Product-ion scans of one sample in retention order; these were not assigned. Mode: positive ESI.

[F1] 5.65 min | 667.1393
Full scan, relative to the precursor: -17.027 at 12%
134.0197;333 / 176.0327;333 / 192.0051;667 / 192.0206;667 / 192.0304;333 / 329.0974;333 / 345.0375;333 / 345.0715;1000 / 356.0611;333 / 361.0288;333
361.0448;667 / 361.0688;333 / 498.0930;667 / 498.1180;667 / 498.1588;333 / 514.0948;333 / 514.2955;333 / 547.0907;333 / 547.2649;333 / 588.0916;333

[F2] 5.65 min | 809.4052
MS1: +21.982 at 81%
285.1264;775 / 285.1454;122 / 416.1919;1000 / 416.2263;245 / 547.2518;367

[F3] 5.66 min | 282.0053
128.9555;1000 / 134.0180;140

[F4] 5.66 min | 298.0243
128.9555;98 / 134.0180;1000 / 142.9482;98 / 144.9275;147 / 198.0135;49 / 239.1034;98 / 239.1165;49

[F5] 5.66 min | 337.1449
125.0174;1000 / 134.0148;323 / 158.0217;161 / 176.0439;485 / 184.0971;808

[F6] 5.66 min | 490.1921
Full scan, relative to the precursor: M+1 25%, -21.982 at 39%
125.0142;322 / 125.0236;483 / 128.9586;161 / 176.0420;644 / 176.0569;322 / 184.0894;1000 / 309.0394;161 / 329.0821;322 / 337.1274;161

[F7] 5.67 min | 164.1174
43.0175;667 / 44.0205;333 / 45.0200;333 / 60.0796;333 / 62.9773;667 / 62.9873;1000 / 87.0347;333 / 105.0412;333

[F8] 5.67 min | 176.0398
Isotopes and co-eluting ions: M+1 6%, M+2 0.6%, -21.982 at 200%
62.9795;500 / 86.9954;1000 / 112.0709;500 / 142.9986;500

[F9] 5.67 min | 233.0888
102.0839;500 / 161.0728;500 / 161.0835;500 / 162.0820;1000

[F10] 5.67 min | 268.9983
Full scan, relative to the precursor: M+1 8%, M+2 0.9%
104.9922;1000

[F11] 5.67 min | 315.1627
120.0000;129 / 125.0220;1000 / 128.9554;129 / 134.0147;129 / 176.0344;65 / 176.0475;65 / 184.0741;65 / 184.0950;418 / 184.1046;65

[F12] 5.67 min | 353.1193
125.0220;667 / 128.9506;333 / 140.9942;667 / 176.0363;1000 / 184.0950;333 / 192.0283;667 / 200.0713;667

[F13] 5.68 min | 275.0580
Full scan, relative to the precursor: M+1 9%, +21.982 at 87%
62.9795;204 / 109.0801;68 / 120.0031;792 / 128.9490;473 / 134.0179;136 / 164.0271;1000

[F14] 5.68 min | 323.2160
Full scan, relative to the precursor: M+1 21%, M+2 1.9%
60.0796;79 / 102.0853;59 / 103.0402;79 / 162.1106;1000

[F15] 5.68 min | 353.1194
40.9598;500 / 125.0110;500 / 128.9474;1000 / 128.9586;500 / 184.0893;500 / 192.0069;500 / 218.0776;500

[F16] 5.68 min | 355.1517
41.0381;200 / 58.0612;400 / 97.0256;600 / 128.9538;200 / 130.0460;200 / 136.0608;1000 / 162.0230;400 / 176.0288;200 / 184.0016;200 / 214.0005;200
248.9524;200 / 250.1000;1000 / 298.0834;200

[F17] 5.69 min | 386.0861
120.0108;500 / 128.9522;750 / 134.0131;500 / 134.0228;250 / 164.0271;1000 / 184.0970;250 / 233.0772;250 / 234.9129;250 / 274.9002;250

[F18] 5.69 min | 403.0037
128.9506;1000 / 141.9854;333 / 156.0775;333 / 164.0253;333 / 179.9941;333 / 180.0016;333 / 334.9788;333

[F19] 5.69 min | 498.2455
164.0235;667 / 184.0893;667 / 275.0564;333 / 275.0774;333 / 305.0797;1000 / 329.9518;333 / 331.9534;333 / 357.0214;333 / 392.0277;333 / 416.0655;333

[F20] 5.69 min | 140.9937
56.0531;1000 / 74.0641;500

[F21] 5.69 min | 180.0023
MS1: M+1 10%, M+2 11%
78.9592;1000

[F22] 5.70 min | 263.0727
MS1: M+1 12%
44.0495;69 / 90.0509;476 / 132.0748;1000

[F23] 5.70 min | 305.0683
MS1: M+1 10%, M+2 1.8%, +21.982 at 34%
62.9818;233 / 120.0048;716 / 164.0291;1000

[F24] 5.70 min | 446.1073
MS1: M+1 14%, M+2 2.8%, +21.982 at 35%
120.0033;63 / 164.0291;1000 / 305.0630;279

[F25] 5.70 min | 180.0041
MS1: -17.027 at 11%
78.9567;1000

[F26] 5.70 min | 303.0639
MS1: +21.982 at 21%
100.0765;500 / 119.9925;1000 / 144.9902;500 / 162.0197;1000 / 164.0255;500

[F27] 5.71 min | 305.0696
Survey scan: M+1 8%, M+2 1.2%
62.9796;132 / 120.0017;604 / 164.0273;1000

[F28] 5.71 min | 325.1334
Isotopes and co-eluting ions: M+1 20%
119.9986;200 / 125.0175;1000 / 164.0237;400 / 164.1191;200 / 184.0896;600

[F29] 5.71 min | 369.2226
70.0658;1000 / 155.0787;500 / 157.1012;500 / 157.1135;1000 / 164.0165;500 / 167.1120;500 / 209.1383;500 / 213.1198;500 / 254.1681;1000 / 272.1792;500
310.1597;500 / 352.1953;500 / 369.2241;500

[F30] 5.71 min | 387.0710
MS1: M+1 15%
62.9785;42 / 120.0048;272 / 164.0273;1000 / 184.0019;42 / 305.0654;42

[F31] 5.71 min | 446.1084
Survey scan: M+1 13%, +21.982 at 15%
120.0017;50 / 164.0291;1000 / 305.0703;215

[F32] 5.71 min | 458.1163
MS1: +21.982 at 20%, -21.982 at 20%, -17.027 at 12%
62.9774;88 / 120.0033;264 / 162.0197;88 / 164.0237;1000 / 164.0543;88 / 176.0422;752 / 273.0493;88 / 294.9817;176 / 305.0703;176 / 316.0802;88
317.0453;88 / 317.0653;602 / 369.9373;88 / 446.0894;88

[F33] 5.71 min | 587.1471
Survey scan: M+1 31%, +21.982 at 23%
164.0291;216 / 305.0728;315 / 446.1161;1000 / 587.1486;43

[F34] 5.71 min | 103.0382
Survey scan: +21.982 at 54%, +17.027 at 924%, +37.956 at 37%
44.0457;1000

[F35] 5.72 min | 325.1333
125.0189;1000 / 163.1088;160 / 164.0254;160 / 184.0914;481

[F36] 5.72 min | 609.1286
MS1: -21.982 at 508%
164.0200;177 / 164.0344;177 / 180.0074;353 / 283.0138;177 / 305.0578;177 / 305.0799;177 / 305.0946;177 / 327.0257;177 / 327.0409;353 / 327.0511;353
327.0714;177 / 336.0009;529 / 336.0138;353 / 380.0212;529 / 424.0260;177 / 424.0637;1000 / 424.0984;353 / 433.0027;353 / 433.0378;177 / 433.0612;177
446.1008;353 / 446.1127;177 / 468.0910;929 / 477.0598;529 / 477.0843;353 / 490.0843;177 / 521.0352;177 / 521.0737;529 / 547.1105;177 / 565.0670;177
565.0770;177 / 565.0904;529 / 582.2754;353 / 609.1320;177

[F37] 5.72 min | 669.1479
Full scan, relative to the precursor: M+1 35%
164.0290;138 / 305.0578;138 / 305.0627;242 / 327.0409;46 / 387.0663;257 / 387.1078;92 / 402.1027;46 / 424.0579;92 / 446.0800;617 / 446.1216;1000
468.0910;92 / 521.0769;92 / 521.1026;46 / 528.1061;46 / 528.1255;46 / 537.0435;46 / 565.0804;46 / 565.1071;46 / 565.1405;46 / 587.1208;92
587.1480;258 / 609.0903;92 / 609.1389;230 / 609.1631;92 / 609.1840;138 / 610.0097;46

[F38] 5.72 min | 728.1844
164.0308;51 / 305.0775;63 / 446.1127;1000 / 587.1650;167 / 609.1458;50 / 728.1915;226

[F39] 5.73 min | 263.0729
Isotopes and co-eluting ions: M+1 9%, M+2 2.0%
44.0467;51 / 90.0521;406 / 114.0657;51 / 132.0746;1000 / 221.1264;51 / 263.0735;105

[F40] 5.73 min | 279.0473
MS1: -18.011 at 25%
90.0561;111 / 132.0795;222 / 148.0313;111 / 149.0228;1000 / 162.1072;222

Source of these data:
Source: Homo sapiens
Instrument: ABI Sciex 6600 TripleTOF
Material: Cultured cells
Genotype: circLARP2 knockout
Strain: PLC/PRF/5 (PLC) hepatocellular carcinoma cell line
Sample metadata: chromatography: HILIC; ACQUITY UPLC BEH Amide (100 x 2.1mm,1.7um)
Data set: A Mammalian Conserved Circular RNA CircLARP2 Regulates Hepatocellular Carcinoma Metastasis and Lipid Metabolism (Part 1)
